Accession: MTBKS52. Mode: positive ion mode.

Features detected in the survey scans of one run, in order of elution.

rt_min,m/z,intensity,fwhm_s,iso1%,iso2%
17.82,502.727,3.3e1,2,-,-
17.83,445.788,4.9e1,4,-,-
17.83,178.990,3.6e1,4,-,-
17.83,370.817,3.2e1,4,-,-
17.83,359.809,2.7e1,3,-,-
17.83,420.779,5.6e1,5,-,-
17.83,124.957,4.1e1,4,-,-
17.83,508.712,3.2e1,4,-,-
17.84,165.982,5.4e1,5,-,-
17.84,358.804,4.4e1,6,-,-
17.85,282.904,5.8e1,8,-,-
17.85,163.987,3.1e1,10,-,-
17.85,434.711,2.8e1,5,-,-
17.85,130.006,1.7e1,5,-,-
17.87,117.932,2.3e1,3,-,-
17.87,217.856,1.7e1,4,-,-
17.88,239.885,6.2e1,5,-,-
17.88,593.625,1.8e1,8,-,-
17.88,174.955,6.9e1,3,-,-
17.88,294.854,5.3e1,4,-,-
17.89,437.780,1.9e1,4,-,-
17.89,253.831,1.9e1,3,-,-
17.89,435.718,1.6e1,3,-,-
17.90,175.950,3.8e1,3,-,-
17.90,273.885,3.5e1,2,-,-
17.91,125.959,1.9e1,4,-,-
17.92,304.889,5.7e1,5,-,-
17.92,246.863,5.4e1,4,-,-
17.92,263.865,3.6e1,7,-,-
17.92,256.882,3.1e1,7,-,-
17.92,109.018,1.9e1,11,-,-
17.93,304.883,4.4e1,4,-,-
17.93,110.518,3.6e1,12,-,-
17.93,230.871,1.7e1,4,-,-
17.94,139.960,5.6e1,11,-,-
17.94,144.981,4.8e1,15,-,-
17.94,125.465,1.9e1,4,-,-
17.94,140.996,1.7e1,7,-,-
17.94,111.521,1.5e1,4,-,-
17.94,213.883,2.0e1,4,-,-
17.94,103.954,1.4e1,3,-,-
17.95,115.961,3.5e1,4,-,-
17.95,607.645,2.3e1,4,-,-
17.95,127.965,1.8e1,6,-,-
17.96,146.977,3.1e1,13,-,-
17.96,185.915,2.2e1,11,-,-
17.96,572.684,2.2e1,4,-,-
17.96,134.471,1.7e1,9,-,-
17.96,652.633,1.6e1,8,-,-
17.96,122.964,1.3e1,9,-,-
17.97,210.921,5.5e1,6,-,-
17.97,451.784,2.5e1,3,-,-
17.97,492.712,1.4e1,5,-,-
17.98,171.990,5.7e1,9,-,-
17.98,309.839,2.9e1,7,-,-
17.98,131.971,2.5e1,11,-,-
17.98,453.775,1.9e1,4,-,-
17.98,335.866,1.3e1,4,-,-
17.99,414.738,6.4e1,10,-,-
17.99,455.755,3.2e1,3,-,-
17.99,206.432,1.3e1,4,-,-
17.99,117.957,1.1e1,4,-,-
17.99,338.835,5.4e1,5,-,-
17.99,236.938,3.4e1,5,-,-
17.99,199.975,2.3e1,3,-,-
17.99,136.460,2.1e1,5,-,-
18.00,385.823,6.8e1,5,-,-
18.00,414.738,6.4e1,10,-,-
18.01,386.824,4.8e1,6,35,-
18.01,605.648,1.6e1,9,-,-
18.01,153.944,1.6e1,3,-,-
18.01,127.453,1.5e1,11,-,-
18.02,133.971,2.7e1,4,-,-
18.02,350.864,2.3e1,4,-,-
18.02,151.950,1.5e1,3,-,-
18.03,126.961,1.8e1,4,-,-
18.04,165.446,4.9e1,10,-,-
18.04,236.944,3.3e1,4,-,-
18.04,303.875,2.6e1,2,-,-
18.05,249.388,2.8e1,4,-,-
18.05,431.748,1.4e1,6,-,-
18.05,145.930,3.5e1,6,-,-
18.05,185.959,3.1e1,4,-,-
18.05,415.744,2.6e1,12,-,-
18.06,306.894,1.3e1,7,-,-
18.06,206.928,1.1e1,5,-,-
18.07,293.842,6.2e1,18,-,-
18.07,160.966,1.2e1,4,-,-
18.08,100.508,2.4e1,15,-,-
18.08,131.929,1.7e1,10,-,-
18.08,136.456,1.5e1,6,-,-
18.08,199.984,1.3e1,5,-,-
18.09,140.962,2.7e1,5,-,-
18.09,112.015,2.3e1,8,-,-
18.09,100.505,2.3e1,9,-,-
18.09,144.930,2.0e1,6,-,-
18.10,171.987,3.5e1,6,-,-
18.10,304.888,2.5e1,5,-,-
18.10,457.743,1.1e1,4,-,-
18.10,165.443,5.0e1,16,-,-
